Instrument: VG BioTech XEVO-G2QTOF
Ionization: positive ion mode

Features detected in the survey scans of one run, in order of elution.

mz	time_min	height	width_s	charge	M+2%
102.033	7.91	1.6e2	2	-	-
85.076	7.91	1.4e2	1	-	-
169.978	7.92	1.4e2	5	-	-
153.127	7.92	1.8e2	2	-	-
154.990	7.92	1.2e2	1	-	-
281.243	7.92	3.4e2	1	-	-
186.954	7.92	1.3e2	2	-	-
279.232	7.93	1.3e2	2	-	-
147.930	7.93	2.0e2	3	-	-
213.182	7.93	1.3e2	4	-	-
91.501	7.93	1.2e2	3	-	-
199.165	7.94	2.1e2	2	-	-
449.110	7.94	1.4e2	4	-	-
269.206	7.94	1.9e2	2	-	-
142.121	7.95	1.9e2	2	-	-
158.006	7.95	2.1e2	4	-	-
141.982	7.95	2.0e2	1	-	-
111.521	7.96	3.2e2	6	-	-
94.043	7.96	1.2e2	2	-	-
163.043	7.96	2.7e2	1	-	-
112.516	7.96	2.1e2	2	-	-
91.505	7.96	2.0e2	3	-	-
188.958	7.97	1.6e2	1	-	-
355.107	7.97	1.3e2	4	-	-
90.505	7.97	4.6e2	7	-	-
169.976	7.98	1.5e2	6	-	-
213.184	7.98	2.0e2	5	-	-
110.022	7.99	2.7e2	3	-	-
223.993	7.99	1.5e2	3	-	-
158.000	8.01	4.0e2	3	-	-
110.015	8.01	2.4e2	2	-	-
112.519	8.01	2.3e2	9	-	-
99.510	8.01	1.3e2	3	-	-
114.013	8.01	1.2e2	2	-	-
199.174	8.01	1.2e2	4	-	-
211.170	8.01	1.2e2	3	-	-
139.988	8.02	2.9e2	4	-	-
153.127	8.02	1.4e2	4	-	-
101.069	8.02	1.4e2	4	-	-
158.003	8.03	3.7e2	3	-	-
182.961	8.03	1.6e2	4	-	-
188.957	8.03	2.2e2	6	-	-
186.952	8.03	1.3e2	5	-	-
195.997	8.03	1.3e2	3	-	-
199.166	8.03	1.2e2	1	-	-
186.981	8.04	2.3e2	4	-	-
269.208	8.04	2.0e2	1	-	-
130.049	8.04	1.7e2	5	-	-
297.244	8.04	1.7e2	4	-	-
142.089	8.04	1.5e2	1	-	-
469.253	8.04	1.2e2	1	-	-
158.002	8.05	4.4e2	3	-	-
251.200	8.05	1.9e2	2	-	-
269.213	8.05	1.7e2	2	-	-
357.306	8.05	1.2e2	2	-	-
91.502	8.06	2.1e2	7	-	-
355.103	8.06	1.8e2	3	-	-
449.112	8.06	1.6e2	2	-	-
149.929	8.06	1.3e2	3	-	-
279.229	8.06	1.2e2	1	-	-
110.019	8.07	3.6e2	3	-	-
281.247	8.07	3.2e2	4	-	-
156.992	8.07	2.6e2	1	-	-
153.123	8.07	1.6e2	2	-	-
190.951	8.07	1.6e2	2	-	-
102.035	8.07	1.2e2	2	-	-
281.241	8.07	2.0e2	4	-	-
94.044	8.07	1.8e2	4	-	-
139.988	8.08	3.3e2	5	-	-
148.058	8.08	1.6e2	8	-	-
188.963	8.08	2.0e2	4	-	-
169.974	8.08	1.5e2	1	-	-
491.233	8.09	2.8e2	1	-	-
91.506	8.09	1.5e2	2	-	-
431.222	8.09	3.7e2	3	-	-
153.127	8.09	1.8e2	2	-	-
171.154	8.09	1.6e2	1	-	-
153.131	8.10	1.7e2	2	-	-
141.984	8.10	1.8e2	1	-	-
163.034	8.10	1.6e2	1	-	-
115.967	8.10	1.4e2	2	-	-
130.053	8.10	1.3e2	3	-	-
223.990	8.11	1.7e2	3	-	-
113.016	8.12	3.1e2	7	-	-
142.123	8.12	2.0e2	4	-	-
182.964	8.12	1.5e2	1	-	-
110.018	8.12	2.8e2	2	-	-
111.118	8.12	2.3e2	3	-	-
171.148	8.12	1.5e2	1	-	-
186.952	8.12	1.3e2	1	-	-
158.958	8.12	2.7e2	1	-	-
139.986	8.12	2.3e2	1	-	-
188.955	8.13	1.5e2	1	-	-
554.315	8.13	1.3e2	1	-	-
547.212	8.14	1.8e2	3	-	-
432.243	8.14	1.8e2	2	-	-
213.184	8.14	1.5e2	5	-	-
130.008	8.14	1.9e2	6	-	-
387.205	8.14	1.3e2	4	-	-
355.105	8.14	1.3e2	2	-	-
90.509	8.15	3.4e2	1	-	-
186.957	8.15	1.3e2	4	-	-
101.070	8.15	1.2e2	2	-	-
387.186	8.15	2.2e2	3	-	-
131.532	8.16	2.1e2	4	-	-
195.993	8.16	1.5e2	6	-	-
163.038	8.16	2.4e2	3	-	-
148.056	8.16	1.3e2	4	-	-
112.518	8.19	2.8e2	8	-	-
142.125	8.19	1.8e2	4	-	-
85.074	8.19	1.4e2	4	-	-
153.123	8.19	1.4e2	4	-	-
158.003	8.19	3.9e2	3	-	-
279.234	8.20	2.4e2	3	-	-
223.987	8.20	2.0e2	1	-	-
141.978	8.20	1.5e2	3	-	-
91.504	8.20	2.0e2	4	-	-
186.982	8.20	1.6e2	4	-	-
139.982	8.20	1.6e2	1	-	-
91.500	8.21	1.6e2	3	-	-
297.245	8.21	1.3e2	5	-	-
157.997	8.21	1.3e2	2	-	-
199.172	8.22	1.9e2	1	-	-
158.956	8.22	1.4e2	4	-	-
184.992	8.23	2.8e2	1	-	-
281.241	8.23	2.7e2	1	-	-
158.005	8.23	2.6e2	3	-	-
110.017	8.23	2.0e2	3	-	-
186.956	8.23	1.8e2	2	-	-
223.981	8.23	1.3e2	1	-	-
110.020	8.24	2.4e2	7	-	-
190.956	8.24	1.9e2	2	-	-
188.960	8.24	1.8e2	3	-	-
158.965	8.24	2.4e2	3	-	-
186.979	8.24	2.4e2	3	-	-
195.996	8.25	1.6e2	2	-	-
251.203	8.25	1.6e2	1	-	-
153.128	8.25	1.5e2	4	-	-
156.994	8.25	1.4e2	5	-	-
163.042	8.26	2.7e2	4	-	-
182.959	8.26	1.8e2	2	-	-
147.928	8.26	1.7e2	4	-	-
297.246	8.26	1.4e2	2	-	-
131.532	8.26	1.8e2	4	-	-
158.001	8.27	2.9e2	2	-	-
130.010	8.27	1.6e2	2	-	-
148.058	8.27	1.5e2	2	-	-
140.996	8.27	1.4e2	5	-	-
147.931	8.27	2.4e2	3	-	-
213.184	8.27	1.7e2	3	-	-
449.106	8.27	1.4e2	4	-	-
269.210	8.27	1.2e2	2	-	-
110.021	8.28	1.7e2	3	-	-
163.038	8.28	3.1e2	3	-	-
295.222	8.28	1.6e2	3	-	-
355.099	8.29	1.6e2	3	-	-
297.233	8.29	1.4e2	2	-	-
195.999	8.29	1.3e2	2	-	-
251.202	8.30	2.2e2	2	-	-
158.957	8.30	2.0e2	1	-	-
141.983	8.30	1.8e2	2	-	-
227.197	8.30	1.2e2	1	-	-
171.144	8.30	1.2e2	4	-	-
295.233	8.30	1.6e2	2	-	-
112.517	8.30	2.2e2	3	-	-
295.227	8.30	1.6e2	1	-	-
91.504	8.31	2.0e2	3	-	-
130.007	8.31	1.7e2	7	-	-
199.168	8.32	2.6e2	5	-	-
111.116	8.32	2.5e2	5	-	-
110.019	8.32	2.0e2	2	-	-
190.953	8.32	2.4e2	2	-	-
156.989	8.32	2.4e2	2	-	-
157.997	8.32	1.6e2	3	-	-
171.152	8.32	1.4e2	2	-	-
102.030	8.32	1.2e2	3	-	-
111.112	8.32	1.4e2	2	-	-
223.984	8.33	1.4e2	2	-	-
69.070	8.33	1.2e2	4	-	-
163.038	8.33	4.0e2	5	-	-
130.047	8.33	2.1e2	4	-	-
281.246	8.33	2.9e2	5	-	-
158.004	8.33	2.5e2	5	-	-
186.981	8.33	2.4e2	4	-	-
188.956	8.33	2.1e2	3	-	-
148.058	8.34	2.0e2	6	-	-
156.993	8.34	1.5e2	5	-	-
355.102	8.36	2.4e2	3	-	-
449.112	8.36	2.3e2	4	-	-
112.519	8.37	3.1e2	7	-	-
176.087	8.37	1.5e2	3	-	-
158.962	8.38	3.7e2	10	-	-
130.050	8.38	2.7e2	2	-	-
190.959	8.38	1.5e2	6	-	-
160.096	8.38	1.5e2	6	-	-
156.989	8.38	1.6e2	2	-	-
284.904	8.38	1.3e2	3	-	-
140.994	8.38	1.6e2	4	-	-
211.169	8.38	1.2e2	2	-	-
199.172	8.39	1.8e2	1	-	-
